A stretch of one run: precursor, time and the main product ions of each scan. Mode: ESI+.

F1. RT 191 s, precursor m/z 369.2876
235.2402 <2>
253.2522 <22>
271.2607 <5>
313.3066 <2>
327.2886 <100>
329.2413 <5>
331.3184 <1>
341.2418 <2>
344.2003 <1>
345.2977 <50>
351.3071 <28>
362.3270 <7>
369.2861 <29>

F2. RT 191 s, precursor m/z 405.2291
121.0259 <3>
149.0222 <100>
167.0327 <15>
191.0686 <5>
209.0809 <5>
253.2494 <4>
279.1573 <5>
313.3162 <2>
327.2854 <60>
327.3551 <2>
329.2372 <7>
345.2985 <30>
351.3078 <18>
362.3183 <4>
369.2864 <38>
381.2943 <12>
383.2685 <1>
391.2819 <13>

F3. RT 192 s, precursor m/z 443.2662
149.0224 <37>
167.0325 <15>
301.1429 <12>
323.2278 <9>
327.2203 <18>
327.2886 <79>
341.2352 <81>
345.2288 <13>
345.2971 <55>
351.3092 <26>
359.2481 <58>
369.2887 <37>
381.2986 <28>
383.2461 <22>
391.2834 <17>
405.3145 <11>
413.2637 <100>
443.2618 <20>

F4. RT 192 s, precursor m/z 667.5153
163.1122 <1>
203.1408 <2>
219.1740 <100>
327.2186 <2>
327.2865 <2>
341.2361 <5>
345.2282 <2>
359.2468 <2>
383.2496 <1>
413.2655 <2>
443.3336 <1>
580.3721 <4>
597.4003 <40>
607.4976 <5>
667.5142 <14>

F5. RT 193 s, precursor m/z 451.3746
59.0650 <7>
191.0552 <6>
323.2250 <4>
323.2428 <12>
341.2346 <81>
359.2427 <89>
383.2620 <63>
383.2899 <9>
383.3253 <100>
384.2858 <13>
401.2829 <13>
401.3055 <13>
451.3768 <92>

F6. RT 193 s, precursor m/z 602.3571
166.0222 <4>
219.1717 <3>
341.2352 <13>
359.2470 <9>
364.2599 <3>
383.2534 <7>
383.2839 <9>
383.3255 <7>
384.1872 <6>
401.2944 <2>
443.3372 <10>
449.3576 <2>
451.3753 <15>
532.2764 <2>
559.4655 <11>
573.4479 <23>
577.4812 <11>
602.3544 <100>

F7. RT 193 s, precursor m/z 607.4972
166.0220 <3>
219.1739 <5>
323.2291 <4>
341.2350 <10>
359.2480 <7>
383.2509 <3>
383.2876 <6>
383.3277 <5>
384.1946 <3>
443.3458 <4>
451.3750 <11>
559.4653 <9>
573.4464 <19>
577.4838 <9>
602.3539 <100>
602.4666 <5>
602.4888 <6>
607.4938 <4>

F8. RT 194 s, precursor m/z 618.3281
219.1759 <3>
341.2356 <12>
359.2464 <7>
383.2492 <5>
383.2788 <9>
383.3260 <6>
401.2856 <4>
443.3411 <5>
451.3748 <10>
559.4701 <5>
573.4460 <19>
577.4864 <9>
602.3522 <100>
602.4785 <13>
602.5027 <4>
607.4919 <7>
607.5170 <3>
618.3287 <52>

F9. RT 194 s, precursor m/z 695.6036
329.2405 <41>
339.2506 <8>
350.3036 <2>
351.3069 <83>
367.2808 <6>
389.2628 <3>
573.4365 <1>
602.3541 <11>
602.4730 <1>
613.4996 <1>
618.3255 <14>
619.3293 <11>
619.4865 <100>
631.5073 <1>
635.4446 <2>
673.4572 <1>
673.5286 <18>
695.5991 <19>

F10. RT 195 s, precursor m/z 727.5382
327.2197 <7>
329.2412 <15>
341.2343 <9>
345.2304 <5>
351.3068 <74>
359.2456 <6>
383.2495 <7>
443.2654 <22>
602.3576 <6>
607.4940 <16>
618.3259 <5>
619.3315 <5>
619.4877 <48>
667.5168 <100>
673.5352 <9>
695.3465 <4>
695.5969 <19>
727.5438 <11>

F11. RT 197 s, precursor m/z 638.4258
59.0629 <35>
367.2805 <100>
593.3534 <2>
621.3058 <3>
638.4230 <98>

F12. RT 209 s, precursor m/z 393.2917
57.0716 <2>
59.0634 <3>
149.0223 <28>
150.0258 <20>
151.0253 <8>
167.0325 <5>
168.0331 <1>
284.2954 <100>
356.2978 <15>

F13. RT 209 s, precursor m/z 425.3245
59.0674 <2>
149.0223 <20>
150.0271 <26>
151.0275 <13>
167.0370 <9>
168.0396 <5>
191.0708 <1>
192.0690 <1>
224.1321 <2>
284.2951 <100>
284.3169 <11>
356.2841 <7>
356.2936 <6>
393.2631 <1>
393.2850 <10>
425.3205 <62>

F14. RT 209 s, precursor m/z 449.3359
59.0621 <100>
149.0220 <97>
150.0236 <4>
151.0300 <4>
167.0332 <13>
191.0699 <9>
209.0813 <5>
261.1463 <2>
279.1522 <11>
284.2919 <61>
300.9154 <2>
356.2925 <10>
391.2821 <52>
393.3011 <4>
425.2863 <5>
425.3233 <63>
436.3395 <48>
449.3405 <11>

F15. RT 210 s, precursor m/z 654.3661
149.0225 <3>
167.0331 <2>
184.0733 <5>
279.1581 <3>
284.2940 <10>
353.1872 <3>
356.2904 <1>
391.2824 <10>
393.0815 <1>
425.3229 <13>
436.3401 <9>
449.3401 <4>
525.1795 <1>
525.2162 <1>
552.3974 <17>
581.2363 <3>
581.2767 <4>
637.3179 <100>

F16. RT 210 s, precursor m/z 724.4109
88.1132 <3>
184.0755 <1>
284.2963 <3>
353.1850 <3>
391.2821 <4>
393.0802 <2>
425.3224 <6>
436.3403 <5>
449.3360 <2>
525.2078 <2>
552.3983 <8>
580.5354 <1>
581.2440 <2>
581.2753 <5>
637.3127 <100>
654.3394 <14>
695.3589 <15>

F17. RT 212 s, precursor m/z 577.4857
119.0841 <37>
120.0884 <13>
133.0635 <5>
385.3315 <15>
391.3540 <8>
397.1881 <7>
419.2333 <12>
429.2350 <20>
475.2956 <20>
478.3407 <6>
478.3871 <100>
478.4259 <10>
492.3132 <6>
492.3358 <6>
492.4004 <29>
532.2708 <25>
559.4490 <9>
577.4829 <29>

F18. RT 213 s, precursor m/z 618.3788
88.1124 <27>
228.2672 <7>
363.1710 <8>
385.3274 <8>
391.3546 <16>
398.2051 <13>
412.1934 <7>
419.2273 <8>
429.2342 <16>
475.2962 <13>
478.3854 <100>
492.1633 <6>
492.3996 <22>
532.2731 <66>
559.4715 <11>
577.3329 <42>
577.4768 <47>
618.3746 <93>

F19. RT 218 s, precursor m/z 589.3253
59.0623 <18>
133.0658 <4>
235.1502 <3>
243.1046 <4>
247.1342 <3>
263.1266 <9>
279.2305 <4>
307.1205 <3>
359.2106 <3>
397.2009 <17>
411.1800 <8>
531.2726 <100>
531.3813 <4>
559.4711 <12>
576.3317 <47>
576.4626 <3>
576.4902 <9>
589.3277 <25>

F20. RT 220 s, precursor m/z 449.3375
59.0627 <100>
149.0592 <2>
275.2724 <2>
293.1746 <1>
293.2853 <5>
310.3114 <23>
332.2915 <20>
449.3370 <20>

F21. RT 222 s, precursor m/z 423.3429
157.0989 <1>
247.2462 <2>
249.2582 <1>
267.2695 <8>
285.2814 <3>
327.3237 <4>
341.3047 <100>
345.3353 <5>
346.0266 <1>
357.0144 <2>
359.3142 <53>
359.3447 <2>
365.3199 <7>
376.3429 <8>
382.1248 <2>
383.3039 <43>
383.3284 <54>
423.3422 <52>

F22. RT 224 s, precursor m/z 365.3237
298.3100 <100>
341.0912 <1>
341.3065 <13>
343.3091 <1>
343.3614 <1>
365.3238 <30>

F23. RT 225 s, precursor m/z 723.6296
88.1194 <3>
359.2589 <15>
365.3207 <100>
365.3379 <36>
381.2995 <68>
381.3199 <16>
409.0668 <17>
541.1584 <63>
597.2223 <63>
653.2761 <100>
653.2977 <28>
653.3616 <63>
670.3050 <35>

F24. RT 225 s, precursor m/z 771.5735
301.1382 <4>
359.2482 <2>
364.3162 <2>
364.3252 <2>
365.3243 <47>
381.2995 <12>
381.3232 <4>
409.0638 <3>
413.2649 <100>
457.2943 <8>
597.2173 <12>
653.2792 <39>
653.3536 <8>
670.3056 <10>
713.3528 <3>
723.4948 <9>
723.6190 <17>

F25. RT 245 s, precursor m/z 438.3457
149.0221 <5>
150.0257 <6>
156.1405 <3>
174.1482 <10>
219.0550 <4>
237.0637 <3>
239.1466 <4>
279.0941 <11>
279.1504 <3>
297.2783 <26>
393.2922 <3>
397.2946 <2>
429.2123 <2>
429.2408 <16>
429.3151 <2>
430.2420 <9>
430.3136 <2>
430.3877 <100>

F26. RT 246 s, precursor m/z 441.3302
149.0231 <6>
150.0258 <4>
151.0292 <4>
174.1504 <8>
239.1470 <9>
279.0937 <7>
280.1671 <4>
297.2780 <17>
392.2879 <3>
393.2920 <11>
397.2961 <4>
429.2409 <15>
430.2423 <11>
430.3897 <100>
438.3211 <3>
438.3545 <16>
438.3772 <7>
441.3311 <25>

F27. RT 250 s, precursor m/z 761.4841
179.1059 <5>
184.0718 <2>
203.1422 <1>
219.1741 <100>
256.2624 <4>
326.3410 <38>
632.3300 <1>
688.3946 <2>
744.4551 <7>
761.4836 <88>

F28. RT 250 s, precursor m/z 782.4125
179.1070 <3>
184.0726 <7>
219.1736 <59>
326.3416 <7>
436.3386 <1>
632.3302 <2>
688.3928 <3>
744.4600 <9>
761.4822 <100>
761.5806 <7>
782.4108 <90>

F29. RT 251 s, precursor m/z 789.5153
184.0725 <6>
219.1737 <11>
326.3398 <2>
688.4189 <1>
744.4579 <4>
761.4819 <47>
761.5844 <3>
764.5095 <1>
782.4092 <100>
782.5640 <27>
782.8941 <2>
789.5130 <76>

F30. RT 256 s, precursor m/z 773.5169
219.1739 <4>
314.1087 <1>
532.2723 <2>
728.4621 <3>
745.4871 <19>
750.4417 <100>
755.5402 <1>
773.5175 <83>

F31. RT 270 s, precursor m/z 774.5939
184.0723 <22>
756.5510 <100>

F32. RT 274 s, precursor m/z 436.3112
71.0877 <1>
149.0231 <25>
167.0350 <5>
205.2020 <1>
268.2614 <1>
279.1558 <2>
296.2956 <1>
303.3050 <10>
320.3357 <1>
321.3159 <20>
337.2569 <1>
338.3422 <100>
339.3438 <5>
376.2930 <3>
391.2845 <12>
394.3004 <7>
396.3940 <5>
436.3066 <11>

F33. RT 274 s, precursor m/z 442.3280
149.0231 <38>
167.0330 <8>
279.1588 <5>
303.3030 <11>
320.3382 <3>
321.3123 <15>
337.2658 <2>
338.3405 <100>
339.3512 <4>
360.3227 <6>
391.2812 <26>
392.2811 <4>
394.2994 <20>
396.3941 <3>
419.3126 <3>
425.3063 <3>
436.3106 <20>
436.3412 <23>

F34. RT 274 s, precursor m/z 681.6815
184.0736 <39>
335.1741 <2>
338.3411 <5>
343.3482 <2>
344.3500 <100>
391.2843 <1>
436.3073 <1>
436.3415 <2>
453.1182 <2>
509.1827 <7>
565.2462 <5>
621.3079 <38>
638.3341 <6>
655.5164 <1>
673.5247 <71>
681.6805 <28>

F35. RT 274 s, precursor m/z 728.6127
149.0237 <12>
167.0343 <4>
184.0734 <7>
279.1595 <4>
338.3425 <2>
343.3469 <1>
344.3498 <100>
391.2835 <28>
436.3399 <1>
453.1205 <1>
509.1825 <4>
565.2462 <4>
621.3058 <21>
638.3325 <4>
673.5251 <41>
681.3678 <2>
681.6802 <21>

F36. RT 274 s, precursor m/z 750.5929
149.0233 <15>
167.0340 <7>
184.0728 <3>
279.1588 <6>
338.3469 <1>
343.3491 <3>
344.3496 <69>
360.3248 <3>
391.2834 <39>
413.2652 <100>
509.1862 <5>
565.2451 <3>
569.2473 <2>
621.3082 <19>
638.3359 <4>
673.5222 <33>
681.6788 <21>
750.5961 <15>

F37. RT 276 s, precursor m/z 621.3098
147.0194 <2>
147.1155 <2>
165.0310 <3>
215.1421 <2>
223.0512 <5>
229.0015 <2>
271.2052 <4>
279.1135 <5>
305.0323 <2>
335.1767 <5>
361.0952 <5>
417.1582 <63>
433.1533 <2>
453.1232 <6>
473.2204 <23>
509.1830 <19>
565.2460 <14>
621.3090 <100>

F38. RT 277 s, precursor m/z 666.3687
271.2039 <1>
279.1136 <1>
335.1758 <1>
433.1530 <1>
453.1218 <2>
509.1833 <7>
565.2434 <6>
621.3085 <75>
626.4098 <1>
643.2904 <50>
666.3661 <100>

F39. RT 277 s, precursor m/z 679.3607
59.0628 <11>
279.1155 <1>
335.1748 <1>
433.1505 <1>
453.1180 <1>
509.1820 <5>
565.2452 <3>
621.3075 <45>
643.2888 <6>
666.3654 <47>
677.1902 <1>
679.3613 <100>

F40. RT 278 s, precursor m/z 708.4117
88.1130 <14>
621.3071 <4>
643.2902 <1>
666.3652 <5>
679.3618 <29>
706.1470 <1>
708.4135 <100>

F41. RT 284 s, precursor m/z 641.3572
215.1424 <2>
223.0512 <9>
271.2054 <5>
279.1138 <9>
335.1762 <5>
397.0574 <5>
433.1527 <3>
453.1204 <20>
455.1254 <2>
509.1837 <41>
511.1895 <7>
512.1915 <10>
565.2444 <10>
567.2501 <4>
568.2541 <11>
621.3073 <21>
623.3115 <5>
624.3177 <100>

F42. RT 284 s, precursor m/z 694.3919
74.0974 <3>
184.0727 <49>
509.1794 <1>
510.1846 <1>
511.1884 <2>
512.1882 <4>
567.2602 <1>
568.2515 <4>
579.5323 <4>
621.3032 <2>
623.3256 <1>
624.3167 <31>
641.3425 <5>
655.5110 <1>
671.4102 <1>
673.5234 <100>
694.3969 <19>

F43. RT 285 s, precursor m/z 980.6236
271.2058 <1>
335.1761 <2>
453.1260 <1>
509.1849 <9>
565.2487 <11>
621.3101 <100>
643.2907 <45>
681.3644 <1>
804.5518 <1>
822.5635 <1>
958.6431 <44>
980.6232 <18>

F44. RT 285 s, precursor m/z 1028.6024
391.2831 <2>
509.1860 <4>
565.2473 <7>
621.3095 <100>
638.3354 <29>
643.2910 <52>
681.3651 <2>
958.6411 <17>
980.6237 <16>
1028.6141 <7>

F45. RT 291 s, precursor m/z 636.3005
219.1739 <3>
265.0993 <4>
321.1750 <1>
337.1562 <9>
509.1767 <7>
619.2932 <100>
621.3108 <31>
636.3041 <5>

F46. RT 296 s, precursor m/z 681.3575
59.0625 <2>
223.0507 <2>
271.2044 <2>
279.1139 <3>
335.1757 <4>
453.1214 <4>
509.1832 <19>
565.2454 <17>
621.3088 <100>
622.3113 <2>
679.3615 <47>

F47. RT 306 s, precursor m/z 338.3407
129.0702 <5>
149.0229 <100>
173.0509 <9>
177.0056 <2>
177.0459 <48>
191.0690 <8>
195.0159 <45>
195.0507 <29>
209.0813 <4>
219.0576 <43>
219.0909 <6>
237.0712 <14>
279.0909 <49>
279.1821 <2>
338.3357 <10>

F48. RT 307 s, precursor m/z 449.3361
59.0623 <100>
139.0751 <4>
149.0233 <11>
149.1370 <2>
163.1464 <4>
177.0406 <4>
195.0143 <4>
209.0772 <7>
219.0554 <10>
219.0881 <2>
237.0605 <2>
278.9075 <2>
279.0943 <18>
338.3396 <11>
419.3272 <3>
445.3629 <18>
445.3991 <2>
449.3343 <10>

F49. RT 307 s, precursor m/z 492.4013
102.1280 <25>
149.0276 <4>
156.1378 <5>
174.1464 <12>
209.0775 <5>
219.0548 <7>
219.0932 <4>
237.0671 <5>
279.0886 <9>
279.1557 <3>
307.2973 <3>
325.3108 <21>
338.3383 <8>
445.3665 <18>
445.3851 <3>
449.3307 <19>
458.4176 <100>
485.3595 <66>

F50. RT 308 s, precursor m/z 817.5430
149.0235 <6>
184.0725 <45>
219.1734 <9>
279.1553 <5>
325.3133 <6>
385.2977 <10>
391.2830 <24>
458.4181 <41>
485.3586 <15>
501.3555 <9>
519.3672 <13>
632.3359 <6>
653.4343 <16>
670.4653 <19>
688.3875 <14>
780.5516 <72>
798.5637 <100>
817.5463 <34>

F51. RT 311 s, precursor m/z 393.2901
121.0292 <1>
149.0236 <100>
150.0257 <3>
151.0289 <2>
167.0338 <11>
191.0704 <3>
209.0814 <3>
261.1469 <1>
279.1591 <7>
352.3586 <5>
391.2838 <17>
393.2903 <2>

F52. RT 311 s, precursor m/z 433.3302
57.0734 <2>
147.1158 <4>
149.0232 <22>
167.0341 <7>
191.0699 <6>
209.0789 <3>
209.0888 <3>
209.1267 <2>
264.2701 <2>
271.2084 <1>
279.1575 <3>
301.1393 <6>
352.3584 <7>
391.2868 <31>
393.3331 <6>
413.2650 <100>
417.1586 <10>
433.3349 <4>

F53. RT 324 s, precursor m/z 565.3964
133.0638 <18>
133.1021 <3>
147.1187 <2>
149.0224 <3>
159.0211 <2>
159.0797 <6>
165.0892 <2>
166.0942 <2>
185.1308 <2>
203.1439 <14>
301.1414 <6>
307.1928 <3>
363.2690 <4>
413.2648 <100>
430.3746 <3>
447.3448 <11>
523.2604 <13>
565.4006 <16>

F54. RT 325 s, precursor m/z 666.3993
184.0736 <12>
203.1427 <4>
301.1438 <3>
363.2673 <2>
413.2640 <47>
415.1781 <3>
447.3433 <6>
447.3559 <2>
509.1843 <2>
523.2646 <7>
547.4243 <2>
565.2968 <2>
565.3749 <2>
565.4011 <13>
608.3755 <2>
608.4641 <65>
621.3442 <100>
649.3441 <4>

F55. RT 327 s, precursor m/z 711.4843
59.0624 <4>
124.9997 <1>
184.0734 <67>
683.5479 <2>
701.5570 <100>
711.4914 <45>

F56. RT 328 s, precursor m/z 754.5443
184.0727 <36>
388.3530 <1>
389.3570 <2>
528.4747 <2>
652.4678 <2>
683.5515 <1>
701.5558 <49>
711.4922 <62>
723.5312 <1>
754.5363 <100>

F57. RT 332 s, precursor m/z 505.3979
59.0632 <12>
149.0222 <3>
165.0903 <2>
167.0353 <1>
279.1391 <2>
352.3546 <11>
391.2816 <8>
429.3622 <2>
429.3777 <4>
436.3411 <6>
447.3443 <1>
447.3653 <2>
469.3627 <100>
475.2947 <2>
492.3282 <1>
492.4010 <9>
492.4432 <6>
505.3986 <4>

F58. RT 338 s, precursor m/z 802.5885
203.1427 <2>
219.1743 <100>
220.1777 <62>
729.4630 <4>
754.5352 <4>
766.5353 <2>
785.5271 <37>
798.5596 <4>
799.9837 <2>

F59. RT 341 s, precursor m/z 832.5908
184.0746 <1>
780.5510 <2>
806.5054 <50>
822.4794 <100>
832.5872 <33>

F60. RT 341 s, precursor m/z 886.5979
102.1291 <1>
184.0745 <4>
391.2813 <3>
447.3459 <1>
577.5169 <100>
780.5314 <2>
806.5039 <30>
822.4779 <63>
822.5745 <1>
828.5817 <1>
832.5865 <46>
836.6114 <5>
837.5437 <11>
854.5736 <33>
886.6048 <15>

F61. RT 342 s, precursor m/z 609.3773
59.0632 <43>
133.0907 <1>
184.0732 <1>
251.0490 <3>
327.0781 <19>
383.1388 <32>
439.2004 <57>
495.2646 <37>
551.3247 <72>
551.4222 <7>
551.4458 <4>
551.4950 <4>
551.5391 <2>
609.3800 <100>

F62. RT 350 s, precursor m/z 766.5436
184.0725 <29>
185.0757 <4>
577.5126 <2>
755.1306 <1>
756.5491 <21>
757.5533 <100>
766.5346 <4>

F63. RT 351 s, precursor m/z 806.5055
146.9797 <1>
184.0726 <29>
185.0751 <2>
573.4888 <2>
577.5113 <2>
595.4647 <12>
719.4576 <13>
754.5251 <1>
756.5473 <15>
757.5520 <74>
766.5373 <6>
778.5308 <100>

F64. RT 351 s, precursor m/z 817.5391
184.0718 <20>
185.0756 <2>
219.1731 <5>
577.5092 <1>
595.4653 <5>
719.4579 <5>
730.5370 <3>
744.4451 <1>
756.5434 <7>
757.5535 <30>
766.5394 <3>
778.5314 <49>
806.5596 <100>
817.5412 <8>

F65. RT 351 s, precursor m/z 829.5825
184.0724 <3>
219.1728 <4>
595.4652 <1>
719.4553 <1>
730.5330 <2>
744.4534 <1>
756.5466 <2>
757.5515 <10>
759.5630 <1>
766.5353 <1>
778.5314 <15>
806.5588 <36>
811.5972 <1>
817.5411 <4>
817.6649 <1>
829.5801 <100>

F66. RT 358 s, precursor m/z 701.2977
124.9995 <4>
135.1153 <3>
137.0603 <4>
139.0744 <23>
149.1322 <4>
163.1468 <6>
177.0912 <3>
184.0717 <45>
193.0869 <6>
203.1250 <4>
289.2863 <13>
307.2985 <20>
319.2261 <3>
369.3517 <21>
409.3478 <5>
417.3731 <17>
427.3559 <4>
445.3666 <100>

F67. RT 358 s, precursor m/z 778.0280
184.0721 <3>
542.4883 <22>
595.4664 <2>
666.4800 <33>
701.5563 <2>
719.4608 <3>
725.5546 <100>
756.5541 <1>
757.5506 <2>
758.5620 <2>

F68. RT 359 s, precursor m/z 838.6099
184.0731 <13>
725.5524 <2>
778.5321 <1>
780.5522 <100>
792.5518 <19>
838.6053 <18>

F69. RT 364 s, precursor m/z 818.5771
184.0729 <52>
623.4955 <1>
759.4340 <2>
806.5662 <100>

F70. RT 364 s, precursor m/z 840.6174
184.0726 <24>
759.4303 <3>
781.5557 <2>
782.5652 <100>
806.5654 <48>
818.5637 <49>
840.6129 <23>

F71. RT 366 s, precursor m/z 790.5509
184.0721 <11>
369.3501 <54>
386.3758 <1>
404.3859 <20>
585.4842 <1>
607.4658 <9>
649.5197 <2>
703.5709 <3>
731.4591 <8>
732.5505 <1>
756.5455 <1>
757.5551 <1>
778.5286 <1>
780.5474 <2>
781.5529 <2>
782.5627 <4>
783.5671 <2>
790.5464 <100>

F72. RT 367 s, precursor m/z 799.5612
184.0725 <7>
369.3499 <32>
391.2840 <5>
392.2864 <6>
404.3863 <9>
607.4673 <8>
616.4944 <3>
649.5176 <3>
703.5679 <3>
731.4581 <7>
740.4893 <3>
778.5326 <2>
780.5477 <3>
781.5590 <4>
782.5643 <5>
783.5644 <3>
790.5479 <100>
799.5635 <39>

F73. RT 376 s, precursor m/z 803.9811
124.9986 <2>
184.0728 <94>
185.0755 <2>
496.3369 <2>
526.3239 <1>
599.4941 <1>
621.4828 <3>
745.4731 <4>
782.5649 <100>
783.5692 <16>
784.5733 <5>

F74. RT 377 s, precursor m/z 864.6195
184.0721 <11>
623.5001 <2>
645.4808 <18>
769.4730 <19>
806.5652 <78>
807.5726 <2>
828.5466 <100>
832.5789 <2>
833.5844 <2>
864.6161 <12>

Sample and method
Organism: Homo sapiens
Material: plasma
Title: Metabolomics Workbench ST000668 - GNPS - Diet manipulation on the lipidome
